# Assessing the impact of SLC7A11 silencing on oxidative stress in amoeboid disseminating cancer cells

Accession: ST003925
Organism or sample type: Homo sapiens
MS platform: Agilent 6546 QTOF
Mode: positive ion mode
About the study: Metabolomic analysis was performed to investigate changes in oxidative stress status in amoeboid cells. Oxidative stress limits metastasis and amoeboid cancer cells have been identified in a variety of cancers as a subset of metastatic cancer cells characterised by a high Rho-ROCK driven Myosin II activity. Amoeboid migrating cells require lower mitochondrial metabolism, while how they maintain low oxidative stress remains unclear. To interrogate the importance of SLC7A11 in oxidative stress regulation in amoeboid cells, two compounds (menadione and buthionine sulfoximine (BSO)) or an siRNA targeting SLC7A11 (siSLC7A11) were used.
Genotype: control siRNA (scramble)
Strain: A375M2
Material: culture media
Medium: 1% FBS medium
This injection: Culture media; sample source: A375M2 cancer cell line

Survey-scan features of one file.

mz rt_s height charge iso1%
211.402 647 7.7e3 - -
211.420 647 7.3e3 - -
1051.799 647 7.1e3 2 72
509.002 647 6.8e3 - -
728.960 647 6.3e3 - -
833.464 647 6.1e3 - -
318.140 648 3.6e4 1 23
113.004 648 9.8e3 - -
201.067 648 9.5e3 - -
764.119 648 6.4e3 - -
198.006 648 6.1e3 - -
1050.792 648 5.5e3 - -
383.168 649 1.8e4 1 20
923.022 649 1.6e4 - -
374.168 649 9.0e3 - -
1052.542 649 8.4e3 2 71
775.058 649 8.1e3 - -
748.065 649 7.6e3 - -
379.039 649 6.9e3 - -
750.945 649 5.7e3 - -
568.970 650 3.7e4 1 27
348.235 650 2.6e4 1 22
841.040 650 1.2e4 - -
149.987 650 1.2e4 - -
590.950 650 1.2e4 - -
189.019 650 1.1e4 - -
423.035 650 9.6e3 1 42
366.547 650 9.4e3 - -
606.917 650 7.9e3 - -
1053.038 650 7.4e3 - -
816.034 650 6.9e3 - -
841.437 650 6.3e3 - -
1052.780 650 5.7e3 2 111
1051.059 650 5.6e3 2 165
842.837 650 5.6e3 - -
399.024 651 3.5e4 1 23
417.034 651 1.4e4 1 33
434.034 651 1.3e4 1 38
303.962 651 1.2e4 - -
574.985 651 9.3e3 - -
1084.050 651 8.7e3 2 74
1083.805 651 7.9e3 2 132
392.176 651 7.7e3 - -
1052.554 651 6.6e3 - -
655.345 651 6.6e3 - -
766.911 651 6.1e3 - -
396.149 652 3.2e4 1 21
867.447 652 1.7e4 - -
293.144 652 1.3e4 - -
410.070 652 1.3e4 - -
867.644 652 1.1e4 - -
265.102 652 1.1e4 - -
694.444 652 1.1e4 1 45
323.144 652 9.1e3 - -
842.638 652 9.0e3 - -
842.234 652 6.8e3 - -
366.076 652 6.7e3 - -
842.428 652 6.6e3 - -
295.973 652 6.2e3 - -
283.149 652 5.8e3 - -
1058.043 652 5.8e3 2 70
612.934 652 5.4e3 - -
497.155 653 2.3e4 1 31
385.216 653 2.0e4 - -
716.425 653 1.5e4 1 51
867.245 653 1.2e4 - -
867.845 653 9.0e3 - -
368.119 653 7.1e3 - -
842.437 653 6.9e3 - -
359.032 654 9.0e3 - -
328.125 654 6.7e3 - -
677.360 654 6.5e3 2 69
1089.547 654 5.9e3 2 76
781.475 655 1.8e4 1 54
478.157 656 2.9e4 1 29
803.457 656 2.1e4 1 50
127.062 656 1.3e4 - -
152.996 656 6.8e3 - -
536.272 656 6.1e3 - -
110.059 656 5.4e3 - -
169.132 657 3.3e4 1 11
727.196 657 3.0e4 1 30
851.339 657 3.0e4 1 38
493.037 657 2.3e4 1 20
183.111 657 2.2e4 - -
807.373 657 2.1e4 1 41
211.385 657 1.3e4 - -
509.003 657 1.2e4 - -
668.997 657 1.2e4 - -
341.099 657 1.1e4 - -
295.105 657 1.0e4 - -
684.965 657 8.6e3 - -
182.103 657 8.0e3 - -
211.420 657 8.0e3 - -
346.137 657 7.2e3 - -
144.092 657 6.7e3 - -
281.078 657 6.6e3 - -
433.110 657 6.2e3 - -
110.095 657 6.0e3 - -
679.506 657 5.9e3 - -
125.070 658 3.0e4 - -
535.259 658 2.6e4 1 37
317.085 658 2.5e4 1 17
647.019 658 2.5e4 1 19
573.216 658 2.3e4 1 36
296.158 658 2.2e4 1 25
829.355 658 2.0e4 1 59
318.140 658 1.8e4 1 22
1129.461 658 1.8e4 1 52
325.122 658 1.8e4 - -
1113.482 658 1.8e4 1 84
455.079 658 1.7e4 1 30
749.176 658 1.7e4 1 33
138.090 658 1.6e4 - -
158.116 658 1.3e4 - -
1107.476 658 1.3e4 1 67
165.062 658 1.1e4 - -
771.158 658 9.8e3 - -
477.065 658 9.3e3 - -
211.402 658 9.0e3 - -
1135.475 658 8.4e3 - -
765.144 658 8.3e3 - -
176.064 658 8.0e3 - -
374.914 658 7.3e3 - -
941.105 658 7.2e3 - -
690.980 658 7.1e3 - -
755.196 658 6.9e3 - -
499.052 658 6.7e3 - -
596.261 658 6.4e3 - -
193.132 658 6.3e3 - -
124.074 658 5.9e3 - -
211.455 658 5.8e3 - -
813.377 658 5.6e3 - -
515.020 659 8.5e3 - -
181.095 659 8.2e3 - -
694.205 659 7.3e3 - -
666.206 659 6.5e3 - -
950.339 659 6.5e3 - -
363.081 659 6.3e3 - -
416.082 660 3.6e4 1 21
383.168 660 2.2e4 - -
374.127 660 9.2e3 - -
374.902 660 9.1e3 - -
113.005 660 5.9e3 - -
348.113 661 2.9e4 1 20
345.139 661 8.5e3 - -
117.930 662 9.2e3 - -
729.071 662 5.9e3 - -
236.898 663 3.1e4 - -
428.825 663 1.5e4 - -
242.915 663 7.8e3 - -
239.965 663 7.3e3 - -
249.155 663 6.7e3 - -
867.653 663 6.1e3 - -
440.145 664 3.5e4 - -
116.940 664 2.4e4 - -
304.209 664 2.2e4 1 20
430.240 664 1.6e4 1 29
434.842 664 1.0e4 - -
258.880 664 7.5e3 - -
281.110 664 5.7e3 - -
129.137 665 1.3e4 - -
298.868 665 1.2e4 - -
328.268 665 8.8e3 - -
182.189 665 6.9e3 - -
300.334 665 6.4e3 - -
450.806 665 6.0e3 - -
174.876 665 5.7e3 - -
102.925 666 2.5e4 - -
180.928 666 1.6e4 - -
213.068 666 8.3e3 - -
109.942 666 6.6e3 - -
456.823 666 5.8e3 - -
263.144 666 5.7e3 - -
136.930 666 5.6e3 - -
441.147 667 9.4e3 - -
218.888 667 8.7e3 - -
386.135 667 7.2e3 - -
282.891 667 5.5e3 - -
375.026 668 4.0e4 1 21
353.045 668 3.6e4 1 26
456.176 668 2.3e4 1 33
203.221 668 9.7e3 - -
462.126 668 8.1e3 - -
126.935 668 8.0e3 - -
478.157 669 9.3e3 - -
196.000 669 7.0e3 - -
273.164 670 2.9e4 1 16
1051.294 670 1.3e4 - -
841.241 670 1.2e4 - -
1051.041 670 1.0e4 2 102
841.437 670 9.3e3 - -
841.036 670 7.6e3 1 62
285.128 670 6.9e3 - -
337.080 670 6.7e3 - -
1056.794 670 6.5e3 - -
841.635 670 6.4e3 - -
549.110 671 4.0e4 1 25
527.128 671 1.4e4 - -
1051.795 671 7.1e3 - -
